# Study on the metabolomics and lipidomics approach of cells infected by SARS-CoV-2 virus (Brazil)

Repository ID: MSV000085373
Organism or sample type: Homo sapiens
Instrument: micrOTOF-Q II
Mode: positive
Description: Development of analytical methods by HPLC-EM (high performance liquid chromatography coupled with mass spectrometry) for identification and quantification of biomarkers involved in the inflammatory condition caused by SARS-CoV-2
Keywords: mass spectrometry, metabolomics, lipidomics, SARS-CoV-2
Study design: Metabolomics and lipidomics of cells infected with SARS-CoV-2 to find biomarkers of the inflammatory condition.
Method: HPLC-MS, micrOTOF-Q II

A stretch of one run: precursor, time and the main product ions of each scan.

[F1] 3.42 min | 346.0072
{302.016, 100.0},{112.097, 64.7},{111.088, 31.1},{258.024, 22.3},{303.026, 18.7},{99.089, 16.2},{97.072, 13.2},{96.961, 6.4},{115.992, 6.4},{136.061, 5.8},{113.099, 5.7},{114.072, 5.6},{148.977, 5.6},{117.985, 5.5},{102.930, 4.9},{99.983, 4.7},{304.030, 4.7},{100.104, 4.4},{109.087, 4.4},{301.023, 4.3},{305.019, 4.3},{259.025, 4.2},{287.927, 4.2},{114.963, 4.0},{111.940, 3.7},{157.010, 3.5},{132.983, 3.3},{300.003, 3.3}

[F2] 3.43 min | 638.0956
{293.099, 100.0},{294.104, 14.2},{132.063, 13.8},{347.014, 8.1},{133.057, 7.9},{114.061, 5.1},{160.054, 4.0},{348.015, 3.7},{161.072, 2.8},{292.843, 2.8},{295.111, 2.2},{349.016, 2.2},{346.008, 1.9},{345.034, 1.9},{304.031, 1.8},{292.955, 1.7},{102.043, 1.4},{340.088, 1.4},{551.893, 1.4},{348.924, 1.2},{412.435, 1.1},{570.902, 1.1},{293.816, 1.1},{344.742, 1.0},{348.399, 1.0}

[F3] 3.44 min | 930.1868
{640.106, 100.0},{293.091, 62.2},{639.119, 34.6},{295.114, 28.9},{641.145, 25.6},{96.106, 14.1},{638.114, 13.5},{292.963, 12.2},{759.114, 12.2},{724.339, 10.3},{278.725, 8.3},{443.743, 7.7},{293.367, 7.0},{642.145, 3.8}

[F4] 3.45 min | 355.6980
{110.069, 100.0},{122.103, 17.5},{93.041, 16.3},{218.146, 14.5},{287.155, 14.5},{355.695, 14.1},{120.081, 13.3},{111.072, 11.4},{327.110, 11.4},{343.229, 10.6},{288.291, 10.3},{286.140, 9.9},{352.165, 9.9},{329.058, 9.1},{121.073, 8.4},{300.867, 8.0},{239.961, 7.2},{239.758, 6.1},{318.203, 5.3},{332.963, 3.0},{109.974, 1.9}

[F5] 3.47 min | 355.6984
{110.071, 100.0},{286.125, 26.0},{342.216, 18.3},{93.037, 15.5},{95.034, 13.3},{272.174, 13.3},{96.050, 13.0},{155.081, 12.4},{355.701, 12.4},{91.051, 11.5},{111.060, 9.9},{142.065, 9.9},{171.998, 9.9},{334.150, 8.7},{101.937, 8.4},{139.979, 8.4},{276.045, 8.4},{352.155, 8.1},{309.007, 7.7},{82.048, 6.8},{354.145, 6.5},{271.190, 5.6},{340.104, 5.0},{135.160, 4.3}

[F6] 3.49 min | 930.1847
{294.090, 100.0},{293.089, 84.1},{640.090, 68.2},{639.120, 50.0},{295.207, 36.4},{641.128, 33.3},{295.116, 30.3},{638.131, 30.3},{552.811, 28.8},{640.337, 26.5},{349.018, 25.0},{305.014, 22.7},{761.661, 22.0},{348.080, 20.5},{247.027, 18.2},{366.935, 17.4},{367.040, 13.6},{826.991, 13.6},{292.721, 10.6},{293.204, 9.9},{339.867, 9.9},{617.586, 9.9},{173.892, 7.6},{606.030, 6.1},{367.310, 4.5},{591.229, 3.8}

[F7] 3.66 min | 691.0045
{647.021, 100.0},{113.095, 94.4},{112.103, 78.9},{603.030, 77.8},{574.035, 72.2},{110.074, 44.4},{347.010, 44.4},{648.006, 38.9},{99.082, 37.8},{483.954, 36.7},{604.030, 36.7},{412.034, 35.5},{472.046, 35.5},{649.021, 35.5},{110.969, 33.3},{345.031, 33.3},{515.928, 32.2},{302.026, 31.1},{452.968, 30.0},{621.047, 30.0},{606.050, 26.7},{319.007, 25.6},{689.056, 25.6},{630.001, 22.2},{647.454, 20.0},{636.897, 18.9},{601.045, 15.6},{550.914, 13.3}

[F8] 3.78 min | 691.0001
{647.027, 100.0},{648.022, 80.8},{113.105, 65.3},{346.006, 24.1},{691.010, 24.1},{649.030, 22.0},{330.184, 18.0},{591.025, 17.1},{206.089, 15.5},{605.020, 14.7},{303.027, 14.3},{346.988, 14.3},{391.942, 14.3},{293.097, 13.9},{589.025, 13.5},{591.425, 13.5},{603.040, 13.5},{141.104, 13.1},{591.982, 11.8},{632.835, 11.8},{640.912, 11.0},{292.928, 10.6},{359.850, 10.6},{602.873, 10.2},{349.191, 9.8},{343.997, 9.4},{324.980, 9.0},{585.038, 9.0}

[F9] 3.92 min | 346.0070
{302.022, 100.0},{112.095, 89.7},{97.071, 59.5},{303.019, 43.8},{258.019, 42.9},{133.989, 20.6},{111.088, 15.5},{100.941, 14.7},{99.093, 14.1},{212.031, 10.3},{100.088, 9.7},{135.001, 9.3},{99.941, 9.1},{115.972, 8.3},{98.072, 7.9},{169.984, 7.9},{113.111, 7.5},{142.986, 7.3},{217.031, 7.3},{116.998, 7.1},{125.001, 6.7},{156.093, 6.0},{172.023, 6.0},{128.945, 5.8},{198.002, 5.8},{260.039, 5.8},{304.036, 5.8},{278.855, 5.2}

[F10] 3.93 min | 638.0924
{293.095, 100.0},{132.060, 15.1},{294.100, 10.7},{347.016, 9.2},{114.054, 4.0},{160.047, 3.7},{348.014, 2.8},{208.969, 2.0},{302.064, 2.0},{215.782, 1.9},{296.040, 1.8},{133.065, 1.7},{292.799, 1.7},{363.902, 1.7},{204.980, 1.7},{248.185, 1.6},{295.087, 1.6},{301.030, 1.6},{161.071, 1.4},{269.287, 1.4},{292.971, 1.3},{346.046, 1.2},{293.937, 1.2},{291.718, 1.1},{494.969, 1.1},{345.683, 1.1}

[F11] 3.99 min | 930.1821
{293.097, 100.0},{639.099, 75.8},{640.124, 31.1},{638.098, 30.3},{349.091, 28.0},{641.101, 25.8},{304.005, 25.0},{305.017, 25.0},{641.284, 22.7},{899.279, 22.0},{642.937, 21.2},{348.072, 18.9},{293.717, 15.9},{358.443, 11.4},{638.798, 11.4},{842.913, 11.4},{646.919, 9.9},{293.885, 8.3},{299.807, 8.3},{115.154, 5.3},{347.100, 5.3},{292.796, 4.5}

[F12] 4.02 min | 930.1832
{293.088, 100.0},{295.102, 91.7},{640.082, 75.0},{641.112, 52.8},{160.059, 36.1},{638.100, 22.2},{665.168, 19.4},{347.018, 18.5},{559.001, 17.6},{635.849, 15.7},{481.853, 13.0},{147.942, 12.0},{505.784, 11.1},{348.078, 10.2},{638.838, 8.3},{640.608, 8.3}
